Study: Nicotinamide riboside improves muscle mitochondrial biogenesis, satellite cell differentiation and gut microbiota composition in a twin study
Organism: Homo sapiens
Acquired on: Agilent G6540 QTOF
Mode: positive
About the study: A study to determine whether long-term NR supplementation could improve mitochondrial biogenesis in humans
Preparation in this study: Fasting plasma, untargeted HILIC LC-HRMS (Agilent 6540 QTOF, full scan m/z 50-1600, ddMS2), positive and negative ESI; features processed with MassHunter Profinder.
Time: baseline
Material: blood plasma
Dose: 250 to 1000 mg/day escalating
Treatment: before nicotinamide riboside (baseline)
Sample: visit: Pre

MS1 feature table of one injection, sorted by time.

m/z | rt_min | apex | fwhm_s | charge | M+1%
384.347 | 5.28 | 4.6e2 | 16 | - | -
453.399 | 5.28 | 3.9e2 | 17 | - | -
223.153 | 5.29 | 8.6e2 | 26 | - | -
195.185 | 5.29 | 8.5e2 | 9 | - | -
265.114 | 5.29 | 5.1e2 | 10 | - | -
333.299 | 5.29 | 4.5e2 | 12 | - | -
359.124 | 5.30 | 1.9e3 | 19 | - | -
614.483 | 5.30 | 9.1e2 | 49 | 1 | 33
141.067 | 5.30 | 5.8e2 | 9 | - | -
322.284 | 5.30 | 4.8e2 | 5 | - | -
114.065 | 5.30 | 4.0e2 | 5 | - | -
223.217 | 5.30 | 3.8e2 | 9 | - | -
250.179 | 5.31 | 9.1e2 | 13 | - | -
227.173 | 5.31 | 7.8e2 | 7 | - | -
243.288 | 5.31 | 4.9e2 | 12 | - | -
334.137 | 5.32 | 6.4e2 | 14 | - | -
196.125 | 5.32 | 6.1e2 | 15 | - | -
272.232 | 5.32 | 4.8e2 | 8 | - | -
388.356 | 5.32 | 4.8e2 | 4 | - | -
412.085 | 5.32 | 4.7e2 | 5 | - | -
281.196 | 5.32 | 4.7e2 | 15 | - | -
501.197 | 5.33 | 2.1e3 | 5 | - | -
123.045 | 5.33 | 1.9e3 | 2 | - | -
416.146 | 5.33 | 1.2e3 | 18 | - | -
222.112 | 5.33 | 1.1e3 | 15 | - | -
406.328 | 5.33 | 1.0e3 | 23 | - | -
119.050 | 5.33 | 7.8e2 | 2 | - | -
336.313 | 5.33 | 5.3e2 | 7 | - | -
288.088 | 5.33 | 5.3e2 | 12 | - | -
156.113 | 5.33 | 4.9e2 | 13 | - | -
135.044 | 5.33 | 4.8e2 | 11 | - | -
599.237 | 5.34 | 8.9e2 | 6 | 1 | 51
222.036 | 5.34 | 4.3e2 | 3 | - | -
363.309 | 5.34 | 4.0e2 | 19 | - | -
587.547 | 5.34 | 3.9e2 | 13 | - | -
572.232 | 5.34 | 3.8e2 | 5 | - | -
570.457 | 5.35 | 1.4e3 | 131 | - | -
295.210 | 5.35 | 8.1e2 | 7 | - | -
223.155 | 5.35 | 8.0e2 | 4 | - | -
193.142 | 5.35 | 7.5e2 | 32 | - | -
414.268 | 5.35 | 6.0e2 | 23 | - | -
472.174 | 5.35 | 4.9e2 | 4 | - | -
528.197 | 5.35 | 4.7e2 | 20 | - | -
378.323 | 5.35 | 4.4e2 | 9 | - | -
138.057 | 5.36 | 6.9e2 | 10 | - | -
394.163 | 5.36 | 4.9e2 | 16 | - | -
244.078 | 5.36 | 4.8e2 | 7 | - | -
322.288 | 5.36 | 4.2e2 | 4 | - | -
123.054 | 5.36 | 4.1e2 | 4 | - | -
276.144 | 5.37 | 2.0e3 | 4 | - | -
266.174 | 5.37 | 1.0e3 | 10 | - | -
82.945 | 5.37 | 6.1e2 | 13 | - | -
142.098 | 5.37 | 5.4e2 | 17 | - | -
245.149 | 5.37 | 5.4e2 | 7 | - | -
362.328 | 5.37 | 4.1e2 | 10 | - | -
408.180 | 5.37 | 3.8e2 | 10 | - | -
413.266 | 5.38 | 2.2e3 | 22 | - | -
386.124 | 5.38 | 1.2e3 | 16 | 1 | 28
114.056 | 5.38 | 5.9e2 | 7 | - | -
211.070 | 5.38 | 5.3e2 | 3 | - | -
145.050 | 5.38 | 5.1e2 | 11 | - | -
209.137 | 5.38 | 4.5e2 | 7 | - | -
115.086 | 5.38 | 4.5e2 | 11 | - | -
157.097 | 5.38 | 4.2e2 | 2 | - | -
350.326 | 5.40 | 1.5e3 | 19 | - | -
239.148 | 5.40 | 9.2e2 | 4 | - | -
199.102 | 5.40 | 7.6e2 | 15 | - | -
212.171 | 5.40 | 4.2e2 | 6 | - | -
144.102 | 5.41 | 2.1e3 | 4 | - | -
80.948 | 5.42 | 1.7e3 | 15 | - | -
240.096 | 5.42 | 1.1e3 | 2 | - | -
367.143 | 5.42 | 8.8e2 | 11 | - | -
390.105 | 5.42 | 6.2e2 | 12 | - | -
187.057 | 5.42 | 4.1e2 | 3 | - | -
105.042 | 5.43 | 1.6e3 | 13 | - | -
330.098 | 5.43 | 6.6e2 | 14 | - | -
502.200 | 5.43 | 6.3e2 | 18 | - | -
195.184 | 5.43 | 5.2e2 | 10 | - | -
237.234 | 5.43 | 4.8e2 | 8 | - | -
243.286 | 5.43 | 4.7e2 | 6 | - | -
584.471 | 5.44 | 9.3e2 | 16 | - | -
376.301 | 5.44 | 7.6e2 | 11 | - | -
79.989 | 5.44 | 5.9e2 | 8 | - | -
408.308 | 5.44 | 5.4e2 | 12 | - | -
412.088 | 5.44 | 5.3e2 | 11 | - | -
569.377 | 5.44 | 4.5e2 | 18 | - | -
138.906 | 5.44 | 3.9e2 | 8 | - | -
223.153 | 5.45 | 6.5e2 | 12 | - | -
172.107 | 5.45 | 4.5e2 | 8 | - | -
308.287 | 5.45 | 4.5e2 | 6 | - | -
114.066 | 5.45 | 4.2e2 | 5 | - | -
256.173 | 5.45 | 3.9e2 | 11 | - | -
221.025 | 5.46 | 2.1e3 | 12 | - | -
187.079 | 5.46 | 5.4e2 | 6 | - | -
156.112 | 5.46 | 4.6e2 | 17 | - | -
158.091 | 5.46 | 4.5e2 | 13 | - | -
685.433 | 5.47 | 1.2e3 | 21 | - | -
188.103 | 5.47 | 1.1e3 | 4 | - | -
163.060 | 5.47 | 8.8e2 | 8 | - | -
483.408 | 5.47 | 8.6e2 | 18 | - | -
322.284 | 5.47 | 5.6e2 | 3 | - | -
243.288 | 5.47 | 5.4e2 | 11 | - | -
407.333 | 5.47 | 4.6e2 | 7 | - | -
513.416 | 5.47 | 4.5e2 | 12 | - | -
146.079 | 5.47 | 3.8e2 | 7 | - | -
152.070 | 5.48 | 7.5e2 | 2 | - | -
224.094 | 5.48 | 6.5e2 | 19 | - | -
161.129 | 5.48 | 5.7e2 | 6 | - | -
206.060 | 5.48 | 5.5e2 | 10 | - | -
429.054 | 5.48 | 5.4e2 | 9 | - | -
559.516 | 5.48 | 5.0e2 | 13 | - | -
90.935 | 5.48 | 4.7e2 | 16 | - | -
381.342 | 5.48 | 4.7e2 | 9 | - | -
265.023 | 5.48 | 4.1e2 | 7 | - | -
195.074 | 5.49 | 9.3e2 | 4 | - | -
281.194 | 5.49 | 5.4e2 | 4 | - | -
336.309 | 5.49 | 4.7e2 | 7 | - | -
457.161 | 5.49 | 4.4e2 | 14 | - | -
111.091 | 5.49 | 4.0e2 | 21 | - | -
497.421 | 5.50 | 4.6e2 | 7 | - | -
360.124 | 5.50 | 4.1e2 | 9 | - | -
474.186 | 5.50 | 4.1e2 | 18 | - | -
391.101 | 5.51 | 2.1e3 | 9 | - | -
105.073 | 5.51 | 6.7e2 | 4 | - | -
407.073 | 5.51 | 6.5e2 | 4 | - | -
450.319 | 5.51 | 5.5e2 | 19 | - | -
190.108 | 5.51 | 3.7e2 | 4 | - | -
428.335 | 5.51 | 3.7e2 | 6 | - | -
413.083 | 5.52 | 1.9e3 | 14 | - | -
145.097 | 5.52 | 1.0e3 | 10 | - | -
686.436 | 5.52 | 6.0e2 | 19 | - | -
472.168 | 5.53 | 4.9e2 | 10 | - | -
165.111 | 5.53 | 4.8e2 | 7 | - | -
388.353 | 5.53 | 4.7e2 | 6 | - | -
156.948 | 5.53 | 4.0e2 | 16 | - | -
615.482 | 5.53 | 4.0e2 | 12 | - | -
161.092 | 5.54 | 1.7e3 | 4 | - | -
266.171 | 5.54 | 9.4e2 | 9 | - | -
425.365 | 5.54 | 5.0e2 | 18 | - | -
202.070 | 5.54 | 4.9e2 | 9 | - | -
170.128 | 5.54 | 4.4e2 | 13 | - | -
200.102 | 5.54 | 3.9e2 | 4 | - | -
208.132 | 5.55 | 5.4e2 | 8 | - | -
281.198 | 5.55 | 4.8e2 | 7 | - | -
330.096 | 5.55 | 3.8e2 | 3 | - | -
114.055 | 5.56 | 7.1e2 | 6 | - | -
227.172 | 5.56 | 6.7e2 | 4 | - | -
143.118 | 5.56 | 6.6e2 | 48 | - | -
295.214 | 5.56 | 6.5e2 | 6 | - | -
309.222 | 5.56 | 5.6e2 | 7 | - | -
251.184 | 5.57 | 1.0e3 | 6 | - | -
193.141 | 5.57 | 3.9e2 | 9 | - | -
463.979 | 5.58 | 1.5e3 | 4 | - | -
239.147 | 5.58 | 6.5e2 | 9 | - | -
572.233 | 5.58 | 5.7e2 | 5 | - | -
157.133 | 5.58 | 5.5e2 | 31 | - | -
187.058 | 5.58 | 5.4e2 | 9 | - | -
171.185 | 5.58 | 4.6e2 | 4 | - | -
143.081 | 5.58 | 4.4e2 | 7 | - | -
209.132 | 5.58 | 3.9e2 | 4 | - | -
123.055 | 5.58 | 3.9e2 | 11 | - | -
545.028 | 5.59 | 2.3e3 | 2 | - | -
148.004 | 5.59 | 2.2e3 | 4 | - | -
441.995 | 5.59 | 1.6e3 | 3 | - | -
316.981 | 5.59 | 1.5e3 | 4 | - | -
567.008 | 5.59 | 1.4e3 | 2 | - | -
382.378 | 5.59 | 1.4e3 | 9 | - | -
273.017 | 5.59 | 6.1e2 | 3 | - | -
295.000 | 5.60 | 1.8e3 | 4 | - | -
278.124 | 5.60 | 1.2e3 | 2 | - | -
692.024 | 5.60 | 1.1e3 | 2 | - | -
231.083 | 5.60 | 5.6e2 | 9 | - | -
212.175 | 5.60 | 4.9e2 | 9 | - | -
422.010 | 5.60 | 4.8e2 | 2 | - | -
272.230 | 5.60 | 4.1e2 | 4 | - | -
212.102 | 5.61 | 1.4e3 | 2 | - | -
541.451 | 5.61 | 4.8e2 | 14 | - | -
237.232 | 5.62 | 6.6e2 | 15 | - | -
155.082 | 5.62 | 5.7e2 | 26 | - | -
336.315 | 5.62 | 5.5e2 | 7 | - | -
203.102 | 5.62 | 5.4e2 | 4 | - | -
89.060 | 5.62 | 4.2e2 | 2 | - | -
453.397 | 5.62 | 4.1e2 | 5 | - | -
708.495 | 5.63 | 3.8e2 | 9 | - | -
80.948 | 5.64 | 6.3e2 | 9 | - | -
145.985 | 5.64 | 5.4e2 | 21 | - | -
134.966 | 5.64 | 5.3e2 | 8 | - | -
109.076 | 5.64 | 5.1e2 | 18 | - | -
284.294 | 5.65 | 6.9e2 | 12 | - | -
173.079 | 5.66 | 1.4e3 | 4 | - | -
158.964 | 5.66 | 1.2e3 | 5 | - | -
105.042 | 5.66 | 1.1e3 | 3 | - | -
250.177 | 5.66 | 8.2e2 | 5 | - | -
199.130 | 5.67 | 2.0e3 | 4 | - | -
90.977 | 5.67 | 2.0e3 | 4 | - | -
294.937 | 5.67 | 1.7e3 | 2 | - | -
430.914 | 5.67 | 1.2e3 | 3 | - | -
144.063 | 5.67 | 9.6e2 | 4 | - | -
216.923 | 5.67 | 7.6e2 | 3 | - | -
317.057 | 5.67 | 5.5e2 | 11 | - | -
125.032 | 5.67 | 5.0e2 | 5 | - | -
209.135 | 5.67 | 4.9e2 | 4 | - | -
228.195 | 5.68 | 1.1e3 | 15 | - | -
284.908 | 5.68 | 4.1e2 | 4 | - | -
391.342 | 5.68 | 3.8e2 | 23 | - | -
189.124 | 5.69 | 1.1e3 | 3 | - | -
614.482 | 5.69 | 8.8e2 | 51 | - | -
129.102 | 5.69 | 8.3e2 | 10 | - | -
193.144 | 5.69 | 6.3e2 | 8 | - | -
227.176 | 5.69 | 6.1e2 | 4 | - | -
243.290 | 5.69 | 5.9e2 | 4 | - | -
133.982 | 5.69 | 5.4e2 | 4 | - | -
322.286 | 5.69 | 4.2e2 | 17 | - | -
501.197 | 5.70 | 4.7e2 | 6 | - | -
425.367 | 5.70 | 4.6e2 | 13 | - | -
469.391 | 5.70 | 4.3e2 | 30 | - | -
171.150 | 5.70 | 4.0e2 | 9 | - | -
284.297 | 5.71 | 1.3e3 | 6 | - | -
784.528 | 5.71 | 9.4e2 | 4 | 1 | 51
150.113 | 5.71 | 8.3e2 | 7 | - | -
203.105 | 5.71 | 5.7e2 | 4 | - | -
146.081 | 5.71 | 4.5e2 | 6 | - | -
266.223 | 5.71 | 4.3e2 | 13 | - | -
226.161 | 5.72 | 9.1e2 | 12 | - | -
90.935 | 5.72 | 4.7e2 | 6 | - | -
189.087 | 5.72 | 4.6e2 | 4 | - | -
158.172 | 5.72 | 3.8e2 | 4 | - | -
145.076 | 5.73 | 4.7e2 | 14 | - | -
513.417 | 5.73 | 4.5e2 | 24 | - | -
208.133 | 5.74 | 5.7e2 | 12 | - | -
316.322 | 5.74 | 5.0e2 | 21 | - | -
679.514 | 5.74 | 3.8e2 | 6 | - | -
56.049 | 5.75 | 1.2e3 | 5 | - | -
244.190 | 5.75 | 7.0e2 | 7 | - | -
243.288 | 5.75 | 6.6e2 | 21 | - | -
165.111 | 5.75 | 5.6e2 | 2 | - | -
384.351 | 5.75 | 4.5e2 | 7 | - | -
203.139 | 5.76 | 1.2e3 | 2 | - | -
383.398 | 5.76 | 6.9e2 | 13 | - | -
209.138 | 5.76 | 4.1e2 | 4 | - | -
114.066 | 5.77 | 1.7e3 | 3 | - | -
210.160 | 5.77 | 5.6e2 | 12 | - | -
363.313 | 5.77 | 4.1e2 | 11 | - | -
249.156 | 5.78 | 1.4e3 | 2 | - | -
170.032 | 5.78 | 1.2e3 | 3 | - | -
307.111 | 5.78 | 1.0e3 | 2 | - | -
176.040 | 5.78 | 9.3e2 | 3 | - | -
794.523 | 5.78 | 5.9e2 | 2 | - | -
378.326 | 5.78 | 4.3e2 | 7 | - | -
159.114 | 5.79 | 1.7e3 | 2 | - | -
556.442 | 5.79 | 9.5e2 | 30 | - | -
191.138 | 5.79 | 6.8e2 | 5 | - | -
223.153 | 5.79 | 4.6e2 | 12 | - | -
702.536 | 5.79 | 4.4e2 | 38 | - | -
409.369 | 5.79 | 4.2e2 | 3 | - | -
527.434 | 5.80 | 7.5e2 | 16 | - | -
276.194 | 5.81 | 8.0e2 | 10 | - | -
212.104 | 5.83 | 1.6e3 | 2 | - | -
180.087 | 5.83 | 1.4e3 | 11 | - | -
138.058 | 5.83 | 9.6e2 | 2 | - | -
312.326 | 5.83 | 5.3e2 | 13 | - | -
149.023 | 5.83 | 5.2e2 | 6 | - | -
182.985 | 5.83 | 4.6e2 | 4 | - | -
142.947 | 5.83 | 4.1e2 | 6 | - | -
148.096 | 5.83 | 4.1e2 | 6 | - | -
257.222 | 5.83 | 3.9e2 | 10 | - | -
688.520 | 5.83 | 3.9e2 | 4 | - | -
427.389 | 5.84 | 1.1e3 | 3 | - | -
156.113 | 5.84 | 6.7e2 | 4 | - | -
752.504 | 5.84 | 6.4e2 | 3 | - | -
203.105 | 5.84 | 6.2e2 | 4 | - | -
615.484 | 5.84 | 4.3e2 | 27 | - | -
226.160 | 5.85 | 9.5e2 | 18 | - | -
114.055 | 5.85 | 8.4e2 | 4 | - | -
237.232 | 5.85 | 5.2e2 | 2 | - | -
295.213 | 5.85 | 5.0e2 | 9 | - | -
322.289 | 5.85 | 4.2e2 | 7 | - | -
538.538 | 5.85 | 4.0e2 | 20 | - | -
198.160 | 5.86 | 1.1e3 | 7 | - | -
227.174 | 5.86 | 1.1e3 | 21 | - | -
435.322 | 5.86 | 7.1e2 | 29 | - | -
285.299 | 5.86 | 3.8e2 | 9 | - | -
392.288 | 5.87 | 8.4e2 | 31 | - | -
141.066 | 5.88 | 4.3e2 | 7 | - | -
198.088 | 5.89 | 2.3e3 | 2 | - | -
130.159 | 5.89 | 1.9e3 | 42 | - | -
311.314 | 5.89 | 5.8e2 | 6 | - | -
333.301 | 5.89 | 4.9e2 | 17 | - | -
134.966 | 5.89 | 4.7e2 | 18 | - | -
378.329 | 5.89 | 4.0e2 | 3 | - | -
541.451 | 5.89 | 3.8e2 | 10 | - | -
101.035 | 5.90 | 6.9e2 | 2 | - | -
128.081 | 5.90 | 4.1e2 | 21 | - | -
76.040 | 5.91 | 1.2e3 | 2 | - | -
140.043 | 5.91 | 1.1e3 | 3 | - | -
193.142 | 5.91 | 8.9e2 | 5 | - | -
317.054 | 5.91 | 3.7e2 | 10 | - | -
247.092 | 5.92 | 1.7e3 | 3 | - | -
483.408 | 5.92 | 8.1e2 | 11 | - | -
244.190 | 5.92 | 5.9e2 | 15 | - | -
203.064 | 5.92 | 4.4e2 | 6 | - | -
129.102 | 5.93 | 1.0e3 | 7 | - | -
237.169 | 5.93 | 4.7e2 | 12 | - | -
436.337 | 5.93 | 4.3e2 | 5 | - | -
105.954 | 5.95 | 1.4e3 | 35 | - | -
284.295 | 5.95 | 1.3e3 | 45 | - | -
571.458 | 5.95 | 7.5e2 | 6 | - | -
246.144 | 5.95 | 4.5e2 | 4 | - | -
351.327 | 5.95 | 4.3e2 | 11 | - | -
58.065 | 5.95 | 4.1e2 | 7 | - | -
364.340 | 5.96 | 9.5e2 | 43 | - | -
148.096 | 5.96 | 6.8e2 | 3 | - | -
428.380 | 5.96 | 4.9e2 | 3 | - | -
229.200 | 5.96 | 4.9e2 | 14 | - | -
628.498 | 5.97 | 4.1e2 | 32 | - | -
250.178 | 5.97 | 3.8e2 | 6 | - | -
159.113 | 5.98 | 1.3e3 | 2 | - | -
157.170 | 5.98 | 1.3e3 | 29 | - | -
308.295 | 5.98 | 8.4e2 | 33 | - | -
116.070 | 5.98 | 8.1e2 | 18 | - | -
222.111 | 5.98 | 6.9e2 | 7 | - | -
428.336 | 5.98 | 6.0e2 | 4 | - | -
79.989 | 5.98 | 4.8e2 | 5 | - | -
176.103 | 5.99 | 9.7e2 | 6 | - | -
707.491 | 5.99 | 6.2e2 | 14 | - | -
146.080 | 5.99 | 5.3e2 | 6 | - | -
123.055 | 5.99 | 4.4e2 | 10 | - | -
164.029 | 6.00 | 2.2e3 | 3 | - | -
173.093 | 6.00 | 9.9e2 | 2 | - | -
394.164 | 6.00 | 9.2e2 | 4 | - | -
171.076 | 6.00 | 9.1e2 | 5 | - | -
395.354 | 6.00 | 7.5e2 | 3 | - | -
782.509 | 6.00 | 4.9e2 | 2 | - | -
305.069 | 6.00 | 4.4e2 | 2 | - | -
408.367 | 6.01 | 1.6e3 | 7 | - | -
189.123 | 6.01 | 1.2e3 | 2 | - | -
266.222 | 6.01 | 5.6e2 | 10 | - | -
289.291 | 6.01 | 4.3e2 | 7 | - | -
197.089 | 6.02 | 4.5e2 | 4 | - | -
142.947 | 6.02 | 4.5e2 | 19 | - | -
149.023 | 6.02 | 4.3e2 | 12 | - | -
216.970 | 6.03 | 4.6e2 | 10 | - | -
256.176 | 6.03 | 4.5e2 | 11 | - | -
309.227 | 6.03 | 4.1e2 | 24 | - | -
295.129 | 6.04 | 6.7e2 | 2 | - | -
203.108 | 6.04 | 6.5e2 | 6 | - | -
378.323 | 6.04 | 5.1e2 | 4 | - | -
244.131 | 6.05 | 1.3e3 | 2 | - | -
383.397 | 6.05 | 1.1e3 | 10 | - | -
226.180 | 6.05 | 6.7e2 | 7 | - | -
80.947 | 6.05 | 5.7e2 | 8 | - | -
182.985 | 6.05 | 5.6e2 | 18 | - | -
377.327 | 6.05 | 5.5e2 | 29 | - | -
203.114 | 6.07 | 5.5e2 | 7 | - | -
365.341 | 6.07 | 3.8e2 | 5 | - | -
166.087 | 6.08 | 4.1e2 | 8 | - | -
262.129 | 6.09 | 7.1e2 | 3 | - | -
565.566 | 6.09 | 6.9e2 | 26 | - | -
142.097 | 6.09 | 5.7e2 | 13 | - | -
150.113 | 6.09 | 5.5e2 | 12 | - | -
469.395 | 6.09 | 4.5e2 | 2 | - | -
204.135 | 6.09 | 4.2e2 | 2 | - | -
541.448 | 6.09 | 3.9e2 | 7 | - | -
382.380 | 6.11 | 1.3e3 | 7 | - | -
184.072 | 6.11 | 8.9e2 | 2 | - | -
225.131 | 6.11 | 7.3e2 | 62 | - | -
208.133 | 6.11 | 4.6e2 | 20 | - | -
497.425 | 6.11 | 4.6e2 | 13 | - | -
125.986 | 6.11 | 4.1e2 | 27 | - | -
272.234 | 6.12 | 6.0e2 | 18 | - | -
79.989 | 6.12 | 4.7e2 | 9 | - | -
188.092 | 6.12 | 4.6e2 | 2 | - | -
111.055 | 6.12 | 4.3e2 | 31 | - | -
385.350 | 6.12 | 3.8e2 | 15 | - | -
199.130 | 6.13 | 9.6e2 | 22 | - | -
114.065 | 6.13 | 7.2e2 | 4 | - | -
250.175 | 6.13 | 3.9e2 | 7 | - | -
340.350 | 6.14 | 5.2e2 | 3 | - | -
708.505 | 6.15 | 5.7e2 | 6 | - | -
145.097 | 6.15 | 4.6e2 | 18 | - | -
171.148 | 6.15 | 4.2e2 | 11 | - | -
223.990 | 6.16 | 4.7e2 | 8 | - | -
203.064 | 6.16 | 4.6e2 | 9 | - | -
195.185 | 6.16 | 3.9e2 | 12 | - | -
112.039 | 6.16 | 3.7e2 | 13 | - | -
615.490 | 6.17 | 4.5e2 | 9 | - | -
152.119 | 6.17 | 4.1e2 | 9 | - | -
226.159 | 6.18 | 8.6e2 | 7 | - | -
152.037 | 6.18 | 7.2e2 | 3 | - | -
276.197 | 6.18 | 5.5e2 | 4 | - | -
628.495 | 6.18 | 5.0e2 | 4 | - | -
229.197 | 6.18 | 4.5e2 | 6 | - | -
250.180 | 6.18 | 4.4e2 | 6 | - | -
135.054 | 6.18 | 4.4e2 | 6 | - | -
363.311 | 6.18 | 3.9e2 | 20 | - | -
244.192 | 6.20 | 8.8e2 | 14 | - | -
227.154 | 6.20 | 7.2e2 | 4 | - | -
227.176 | 6.21 | 1.0e3 | 9 | - | -
436.340 | 6.21 | 8.4e2 | 18 | - | -
340.354 | 6.21 | 3.9e2 | 6 | - | -
